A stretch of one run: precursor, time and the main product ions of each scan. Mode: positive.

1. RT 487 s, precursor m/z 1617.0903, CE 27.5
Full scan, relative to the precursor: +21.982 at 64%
184.0740 = 100, 782.5820 = 5,
1128.7000 = 4, 1307.3599 = 5

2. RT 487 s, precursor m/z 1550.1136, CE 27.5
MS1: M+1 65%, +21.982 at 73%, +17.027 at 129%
119.7797 = 4, 184.0740 = 100,
336.2301 = 7, 592.4976 = 8,
621.4927 = 10, 704.5197 = 9,
843.6289 = 8, 1075.9763 = 8

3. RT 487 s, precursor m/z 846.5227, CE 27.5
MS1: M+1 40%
86.0966 = 41, 91.9483 = 15,
91.9542 = 16, 142.9838 = 7,
146.9822 = 82, 170.9863 = 6,
181.1675 = 7, 184.0735 = 34,
188.0084 = 8, 573.4839 = 19,
595.4723 = 100, 629.6099 = 8,
719.4642 = 34, 778.5334 = 22

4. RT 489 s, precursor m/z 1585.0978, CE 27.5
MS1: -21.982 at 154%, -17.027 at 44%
133.7594 = 21, 135.9389 = 25,
146.5905 = 24, 146.9820 = 79,
198.0896 = 36, 217.7624 = 32,
414.9352 = 38, 416.8631 = 36,
621.4895 = 100, 645.4879 = 55,
646.4952 = 62, 745.4805 = 55

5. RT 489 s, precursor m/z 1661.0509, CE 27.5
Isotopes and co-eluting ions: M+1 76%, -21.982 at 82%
120.6943 = 12, 146.9818 = 53,
188.6569 = 13, 350.9150 = 18,
621.4881 = 100, 745.4869 = 39,
949.0096 = 23, 1005.9933 = 24

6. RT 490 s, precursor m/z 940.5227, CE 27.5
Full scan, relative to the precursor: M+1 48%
65.9641 = 11, 86.0970 = 38,
91.9532 = 42, 106.9486 = 11,
146.9822 = 100, 202.8215 = 12,
204.0744 = 14, 262.0741 = 16,
274.7195 = 13, 393.2677 = 13,
584.3542 = 14, 599.5078 = 26,
621.4871 = 88, 745.4775 = 31,
792.9451 = 15, 804.5551 = 23

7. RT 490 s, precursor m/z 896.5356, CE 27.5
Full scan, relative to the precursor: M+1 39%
75.0849 = 9, 85.8934 = 8,
86.0969 = 23, 91.9505 = 43,
143.8448 = 9, 146.9824 = 46,
350.8487 = 12, 517.0143 = 10,
633.8088 = 13, 645.4854 = 100,
751.7679 = 11, 769.4825 = 25,
781.6697 = 15

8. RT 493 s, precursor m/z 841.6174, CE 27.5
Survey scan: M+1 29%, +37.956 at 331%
83.9037 = 25, 91.9509 = 100,
124.8439 = 23, 150.0217 = 21,
184.0740 = 94, 247.8491 = 24,
302.2964 = 23, 646.3314 = 31

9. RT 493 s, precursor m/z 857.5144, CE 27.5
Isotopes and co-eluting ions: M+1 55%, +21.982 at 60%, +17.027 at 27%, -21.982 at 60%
81.0701 = 5, 86.0968 = 5,
91.9533 = 12, 95.0860 = 5,
184.0740 = 100, 185.0773 = 10,
283.0197 = 85, 575.5043 = 11,
597.4843 = 4

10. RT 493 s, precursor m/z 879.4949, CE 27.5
89.0598 = 5, 91.9491 = 10,
91.9550 = 8, 163.9589 = 5,
193.9714 = 5, 209.9932 = 5,
214.8544 = 5, 286.9911 = 100,
299.1100 = 4, 305.0033 = 10,
450.7449 = 4, 484.2100 = 6,
613.6421 = 6, 767.9015 = 5,
879.4952 = 17

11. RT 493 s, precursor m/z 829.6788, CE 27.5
81.0703 = 4, 86.0967 = 34,
91.9482 = 6, 91.9541 = 7,
146.9823 = 70, 184.0741 = 98,
222.0154 = 4, 624.5074 = 13,
645.4841 = 10, 646.4913 = 100,
770.4767 = 9

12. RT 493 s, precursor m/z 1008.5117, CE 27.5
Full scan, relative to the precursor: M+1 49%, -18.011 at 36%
71.9379 = 25, 87.9847 = 27,
91.9489 = 93, 91.9552 = 58,
129.0661 = 31, 146.9825 = 72,
159.1355 = 30, 183.1089 = 30,
257.2824 = 29, 309.2789 = 39,
515.9374 = 29, 621.4839 = 100,
699.9298 = 40, 731.3618 = 34,
745.4780 = 44, 804.5573 = 53

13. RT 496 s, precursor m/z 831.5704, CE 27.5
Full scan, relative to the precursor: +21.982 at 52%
86.0967 = 8, 91.9524 = 10,
146.9828 = 8, 184.0741 = 100,
185.0784 = 9

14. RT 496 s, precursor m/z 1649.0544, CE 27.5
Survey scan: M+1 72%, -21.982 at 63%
146.9821 = 100, 163.3810 = 41,
165.0222 = 45, 278.9567 = 42,
292.3197 = 46, 305.3801 = 60,
499.4013 = 58, 505.5378 = 50,
532.2587 = 59, 532.3450 = 57,
533.9678 = 55, 621.4873 = 100,
629.4399 = 62, 662.1552 = 57,
707.4513 = 62, 711.5416 = 57,
745.4812 = 64, 936.2405 = 63

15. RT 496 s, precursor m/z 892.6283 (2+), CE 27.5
133.0860 = 23, 134.4887 = 10,
137.2954 = 13, 164.4776 = 12,
209.1749 = 11, 258.1339 = 13,
309.2795 = 100, 310.2843 = 20,
332.5399 = 14, 446.6895 = 17,
1053.2463 = 19, 1465.4490 = 19

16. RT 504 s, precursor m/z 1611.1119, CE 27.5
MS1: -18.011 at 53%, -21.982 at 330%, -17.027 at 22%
184.0740 = 100, 806.5728 = 5

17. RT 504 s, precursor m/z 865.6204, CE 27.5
91.9506 = 100, 142.1380 = 22,
184.0739 = 89, 187.0668 = 25,
188.1589 = 25, 254.7116 = 22,
378.4576 = 24, 425.1230 = 23,
457.5202 = 22, 614.5470 = 26,
663.7080 = 26

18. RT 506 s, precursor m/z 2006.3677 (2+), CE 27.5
310.5273 = 16, 645.4876 = 100,
762.5405 = 16, 769.4843 = 54,
828.5489 = 36, 829.5603 = 26,
893.0628 = 20, 2265.0457 = 28

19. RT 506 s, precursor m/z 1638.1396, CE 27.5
184.0740 = 100, 646.4902 = 5,
647.4940 = 4

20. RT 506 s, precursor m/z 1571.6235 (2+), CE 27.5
542.4911 = 36, 617.9720 = 4,
623.5078 = 9, 645.4877 = 100,
646.4930 = 24, 666.4860 = 46,
667.4883 = 13, 725.5609 = 35,
726.5662 = 8, 769.4819 = 63,
770.4832 = 22, 806.5728 = 37,
807.5776 = 10, 828.5544 = 62,
829.5567 = 17, 1169.3640 = 5,
1364.1334 = 5

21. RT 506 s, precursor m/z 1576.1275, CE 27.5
184.0739 = 100

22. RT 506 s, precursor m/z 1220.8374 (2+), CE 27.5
184.0738 = 100, 442.0407 = 5,
510.0941 = 5, 550.3298 = 5,
645.4880 = 47, 646.4907 = 13,
769.4850 = 18, 770.4834 = 6,
779.2323 = 5, 786.8157 = 6,
806.5726 = 7, 828.5594 = 16,
829.5638 = 7, 1054.1156 = 6,
1073.7297 = 7, 1080.2843 = 6,
1513.8778 = 6, 2218.6775 = 6

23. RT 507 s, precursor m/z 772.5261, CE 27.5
86.0967 = 4, 91.9512 = 7,
184.0739 = 100, 185.0775 = 22,
186.0786 = 8, 385.2744 = 9

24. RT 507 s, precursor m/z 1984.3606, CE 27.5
184.0740 = 100, 198.0894 = 12,
290.0185 = 4, 354.6752 = 4,
361.5381 = 5, 417.3380 = 5,
478.3314 = 15, 550.3353 = 14,
587.3828 = 5, 623.5089 = 6,
645.4891 = 8, 826.5499 = 5

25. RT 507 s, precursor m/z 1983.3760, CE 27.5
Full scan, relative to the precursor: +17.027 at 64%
168.4398 = 5, 184.0741 = 100,
198.0893 = 12, 212.1771 = 5,
215.2133 = 5, 367.1985 = 7,
536.3325 = 7, 550.3334 = 17,
734.2117 = 8, 774.0508 = 8,
825.5473 = 12, 920.8729 = 7,
1032.6681 = 8, 1103.3029 = 7

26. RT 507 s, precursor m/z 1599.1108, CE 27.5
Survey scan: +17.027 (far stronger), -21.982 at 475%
115.4757 = 9, 184.0740 = 100,
349.2949 = 16, 484.1392 = 17,
645.4890 = 40, 718.5037 = 16

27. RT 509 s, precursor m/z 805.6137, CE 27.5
86.0968 = 6, 184.0740 = 100

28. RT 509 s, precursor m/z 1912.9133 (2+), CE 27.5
296.6093 = 8, 378.0067 = 9,
501.6360 = 9, 645.4857 = 18,
806.5721 = 100, 807.5813 = 29,
2209.2034 = 13

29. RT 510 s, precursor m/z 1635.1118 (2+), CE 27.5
623.5054 = 10, 624.5081 = 5,
645.4879 = 100, 646.4910 = 54,
769.4808 = 56, 770.4838 = 35,
828.5542 = 49, 829.5577 = 33

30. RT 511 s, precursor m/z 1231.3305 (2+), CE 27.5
623.5035 = 12, 645.4878 = 100,
646.4918 = 31, 769.4819 = 49,
770.4861 = 14, 828.5529 = 39,
829.5584 = 14

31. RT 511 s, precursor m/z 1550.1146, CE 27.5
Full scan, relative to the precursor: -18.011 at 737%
124.9996 = 4, 184.0741 = 100,
185.0774 = 6, 198.0900 = 4,
342.7270 = 5, 588.8370 = 5,
589.6042 = 5, 609.4576 = 5,
631.6920 = 5, 1084.9773 = 5,
1178.0227 = 6, 1350.0995 = 6

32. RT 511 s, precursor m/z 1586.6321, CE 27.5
146.9822 = 5, 184.0741 = 100,
249.6256 = 4, 470.7201 = 4,
542.4978 = 7, 645.4929 = 11,
646.4938 = 12, 672.5101 = 5,
1042.9786 = 6, 1217.8939 = 5,
1226.4514 = 5, 1389.9664 = 5

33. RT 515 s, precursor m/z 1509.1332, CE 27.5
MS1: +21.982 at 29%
184.0740 = 100

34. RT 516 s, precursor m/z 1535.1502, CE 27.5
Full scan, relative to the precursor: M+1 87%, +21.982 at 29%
184.0740 = 100

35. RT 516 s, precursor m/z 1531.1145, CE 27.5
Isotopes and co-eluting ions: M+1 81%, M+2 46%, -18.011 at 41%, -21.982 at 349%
146.9824 = 25, 184.0738 = 6,
198.0899 = 6, 542.4929 = 100,
623.5039 = 5, 645.4877 = 72,
666.3769 = 4, 666.4854 = 80,
725.5586 = 29, 769.4791 = 25,
828.5562 = 15

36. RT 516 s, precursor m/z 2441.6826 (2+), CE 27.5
430.7653 = 5, 515.2507 = 5,
542.5015 = 6, 623.4979 = 10,
645.4899 = 100, 646.4921 = 56,
666.4993 = 7, 671.5017 = 16,
769.4803 = 74, 770.4805 = 36,
771.4870 = 7, 828.5546 = 97,
829.5607 = 46, 830.5541 = 7,
848.7158 = 6, 854.4167 = 8,
854.5682 = 10, 1635.1136 = 9

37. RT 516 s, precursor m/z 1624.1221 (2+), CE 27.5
246.2444 = 7, 266.4361 = 7,
290.5115 = 7, 450.9631 = 8,
550.3289 = 14, 623.5067 = 16,
645.4890 = 100, 646.4919 = 51,
673.5059 = 10, 769.4847 = 61,
770.4819 = 32, 806.5776 = 20,
828.5507 = 58, 829.5606 = 35,
971.2931 = 11, 2703.1067 = 13

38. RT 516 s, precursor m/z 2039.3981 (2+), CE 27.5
513.2404 = 4, 623.5076 = 10,
624.5153 = 5, 645.4882 = 100,
646.4902 = 59, 647.4949 = 18,
671.5054 = 10, 769.4799 = 64,
770.4800 = 30, 771.4865 = 12,
795.4931 = 6, 806.5773 = 5,
828.5530 = 60, 829.5577 = 44,
830.5569 = 14, 854.5714 = 9,
2190.4302 = 5

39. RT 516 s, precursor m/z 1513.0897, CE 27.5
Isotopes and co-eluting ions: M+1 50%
184.0740 = 100, 185.0775 = 9

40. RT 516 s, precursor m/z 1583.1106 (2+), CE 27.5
508.1722 = 8, 542.4922 = 36,
577.5594 = 6, 623.5064 = 7,
624.5140 = 9, 645.4885 = 100,
646.4950 = 18, 663.4971 = 6,
666.4867 = 60, 667.4901 = 11,
725.5601 = 31, 726.5626 = 8,
745.3057 = 5, 769.4815 = 63,
770.4947 = 14, 828.5553 = 66,
829.5596 = 13, 1599.4176 = 7

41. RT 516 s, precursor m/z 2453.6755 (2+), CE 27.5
435.0024 = 10, 508.7002 = 11,
542.4984 = 14, 623.5004 = 13,
645.4846 = 100, 646.4969 = 27,
664.5478 = 10, 671.5059 = 32,
672.5052 = 15, 769.4781 = 83,
770.4861 = 23, 795.4995 = 16,
828.5514 = 91, 829.5490 = 28,
854.5720 = 31, 984.8519 = 12,
1780.8073 = 12, 2808.1699 = 16

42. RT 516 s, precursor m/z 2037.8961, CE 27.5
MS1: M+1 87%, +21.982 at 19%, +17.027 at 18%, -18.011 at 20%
146.9821 = 18, 184.0738 = 9,
198.0902 = 6, 508.0094 = 5,
623.5091 = 12, 645.4876 = 100,
646.4922 = 31, 701.1229 = 4,
769.4835 = 40, 770.4909 = 11,
771.5032 = 4, 828.5556 = 33,
829.5630 = 16, 1099.8126 = 5,
1407.0242 = 4, 1600.2922 = 6,
1675.2374 = 5

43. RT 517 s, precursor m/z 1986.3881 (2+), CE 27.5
395.9347 = 7, 542.4937 = 32,
577.5710 = 10, 623.5046 = 14,
645.4882 = 100, 646.4910 = 34,
666.4877 = 39, 667.4905 = 13,
671.4965 = 9, 725.5567 = 33,
769.4807 = 85, 770.4893 = 28,
795.4946 = 9, 828.5567 = 88,
829.5531 = 36, 1676.5956 = 10,
3640.3142 = 10, 3693.0317 = 11

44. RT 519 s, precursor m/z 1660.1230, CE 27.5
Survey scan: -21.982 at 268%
146.9823 = 30, 198.0892 = 4,
513.2430 = 4, 623.5062 = 12,
645.4875 = 95, 649.5186 = 12,
671.5037 = 100, 701.5616 = 4,
769.4812 = 36, 795.4951 = 31,
828.5516 = 18, 854.5687 = 19

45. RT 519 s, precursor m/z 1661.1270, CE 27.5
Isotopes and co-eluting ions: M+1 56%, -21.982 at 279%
146.9823 = 45, 198.0905 = 8,
577.5659 = 6, 623.5042 = 7,
624.5100 = 5, 645.4877 = 97,
646.4908 = 57, 649.5205 = 10,
671.5037 = 100, 672.5067 = 60,
769.4788 = 32, 770.4851 = 21,
795.4971 = 35, 796.5010 = 21,
828.5544 = 16, 829.5601 = 12,
854.5710 = 14, 855.5787 = 13

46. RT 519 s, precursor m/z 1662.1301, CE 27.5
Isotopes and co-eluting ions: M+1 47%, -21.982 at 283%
146.9822 = 60, 198.0895 = 10,
645.4881 = 74, 646.4905 = 80,
647.4982 = 28, 671.5026 = 98,
672.5062 = 100, 673.5101 = 34,
769.4816 = 24, 770.4841 = 25,
771.4888 = 16, 795.4953 = 23,
796.5038 = 27, 797.5111 = 13,
828.5554 = 16, 829.5606 = 16,
854.5709 = 14, 855.5750 = 17

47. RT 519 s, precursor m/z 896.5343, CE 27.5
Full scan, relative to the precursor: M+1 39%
86.0968 = 31, 91.9520 = 9,
146.9823 = 40, 577.5622 = 6,
623.5058 = 12, 645.4874 = 100,
769.4804 = 28, 828.5529 = 10

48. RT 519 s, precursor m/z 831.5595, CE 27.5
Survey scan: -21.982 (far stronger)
86.0967 = 10, 91.9509 = 8,
146.9823 = 10, 184.0741 = 100,
648.4998 = 10

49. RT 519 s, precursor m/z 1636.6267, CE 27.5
146.9822 = 38, 184.0738 = 32,
198.0893 = 10, 621.4888 = 9,
623.5090 = 11, 624.5120 = 10,
645.4872 = 83, 646.4916 = 100,
647.4931 = 53, 671.5030 = 22,
702.5647 = 6, 769.4865 = 28,
770.4807 = 33, 771.4854 = 19,
795.4998 = 7, 828.5533 = 19,
829.5521 = 19, 830.5704 = 9

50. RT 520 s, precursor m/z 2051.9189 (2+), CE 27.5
577.5657 = 11, 623.5087 = 16,
645.4872 = 100, 646.4905 = 42,
671.5021 = 42, 672.5081 = 15,
701.5591 = 22, 702.5687 = 10,
760.6432 = 12, 769.4809 = 57,
770.4852 = 24, 795.5006 = 21,
828.5569 = 68, 829.5571 = 30,
830.5714 = 15, 854.5743 = 22,
855.5780 = 10, 950.3588 = 9

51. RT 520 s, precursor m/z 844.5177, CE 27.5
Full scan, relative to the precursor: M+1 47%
72.0942 = 9, 86.0967 = 69,
90.0811 = 11, 91.9483 = 46,
91.9548 = 41, 162.9564 = 100,
184.0740 = 62, 291.8168 = 11,
457.6970 = 10, 514.7782 = 11,
528.4078 = 10, 532.5573 = 10,
619.4990 = 12, 685.7234 = 11,
755.5621 = 11, 785.4571 = 14

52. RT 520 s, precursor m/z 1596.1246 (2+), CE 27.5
542.4941 = 57, 577.5656 = 41,
578.5715 = 21, 645.4879 = 100,
646.4930 = 27, 666.4859 = 75,
671.5065 = 54, 672.5062 = 24,
701.5579 = 37, 702.5593 = 26,
725.5593 = 38, 760.6329 = 29,
769.4771 = 59, 795.4977 = 23,
828.5452 = 67, 829.5502 = 24,
854.5711 = 28, 2612.2783 = 19

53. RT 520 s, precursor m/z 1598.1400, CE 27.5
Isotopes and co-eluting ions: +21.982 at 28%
146.9818 = 12, 184.0741 = 100,
198.0899 = 5, 260.2609 = 4,
408.2315 = 4, 542.4976 = 7,
577.5663 = 8, 639.6581 = 4,
645.4824 = 21, 646.4984 = 7,
650.9440 = 5, 666.4899 = 5,
667.4894 = 6, 671.5063 = 5,
701.5575 = 6, 769.4866 = 11,
828.5581 = 5, 1026.1882 = 5

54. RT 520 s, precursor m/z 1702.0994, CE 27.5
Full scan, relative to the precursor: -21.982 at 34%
146.9815 = 29, 449.6483 = 11,
536.3407 = 14, 576.4301 = 15,
577.5618 = 14, 645.4886 = 100,
646.4962 = 31, 671.5048 = 28,
701.5605 = 17, 769.4749 = 51,
770.4819 = 22, 792.4529 = 16,
828.5596 = 20, 829.5477 = 16,
855.1107 = 12, 919.6779 = 14,
1058.8231 = 15, 1410.7393 = 19

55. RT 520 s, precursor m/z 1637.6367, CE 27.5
184.0740 = 100, 646.4894 = 5

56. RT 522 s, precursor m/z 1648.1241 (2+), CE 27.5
577.5654 = 19, 645.4848 = 100,
646.4901 = 20, 671.5033 = 46,
672.5071 = 25, 701.5605 = 28,
760.6337 = 22, 769.4855 = 48,
770.4881 = 26, 795.4977 = 26,
796.4991 = 18, 828.5505 = 46,
829.5570 = 35, 854.5743 = 19,
855.5792 = 9, 1592.4574 = 10,
2271.5750 = 10, 2462.5269 = 9

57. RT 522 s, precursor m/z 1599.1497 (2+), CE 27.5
224.9522 = 21, 277.1563 = 25,
304.9900 = 28, 348.9240 = 29,
542.4984 = 63, 577.5672 = 56,
645.4904 = 100, 646.4907 = 40,
666.4852 = 55, 671.5009 = 55,
701.5689 = 38, 769.4809 = 54,
770.4883 = 43, 792.5933 = 48,
828.5516 = 48, 829.5537 = 46,
1758.6500 = 41, 2915.3796 = 43

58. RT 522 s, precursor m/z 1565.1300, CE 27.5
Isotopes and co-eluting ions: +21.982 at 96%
146.9821 = 4, 184.0740 = 100,
185.0771 = 6, 577.5683 = 6,
645.4871 = 5, 701.5587 = 5

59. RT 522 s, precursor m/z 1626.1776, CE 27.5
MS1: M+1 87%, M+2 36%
132.9122 = 5, 146.9818 = 21,
178.0344 = 6, 184.0741 = 100,
217.5716 = 6, 260.0391 = 7,
269.1150 = 7, 556.1039 = 8,
577.5654 = 23, 645.4865 = 41,
671.5056 = 31, 672.5016 = 9,
701.5562 = 16, 769.4786 = 10,
795.5039 = 19, 796.5090 = 10,
1084.9984 = 11, 1311.2454 = 10

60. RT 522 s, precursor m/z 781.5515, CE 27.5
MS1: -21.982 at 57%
86.0968 = 4, 91.9514 = 17,
184.0740 = 100, 185.0775 = 10

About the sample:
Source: Mus musculus
Acquired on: Thermo Q Exactive Orbitrap
Study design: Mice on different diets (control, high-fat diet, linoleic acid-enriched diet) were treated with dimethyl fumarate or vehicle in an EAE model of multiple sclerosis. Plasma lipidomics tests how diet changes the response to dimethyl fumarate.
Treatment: dimethyl fumarate
Medium: control diet
Material: blood plasma
Run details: diet: ctrl; sample source: Plasma
Data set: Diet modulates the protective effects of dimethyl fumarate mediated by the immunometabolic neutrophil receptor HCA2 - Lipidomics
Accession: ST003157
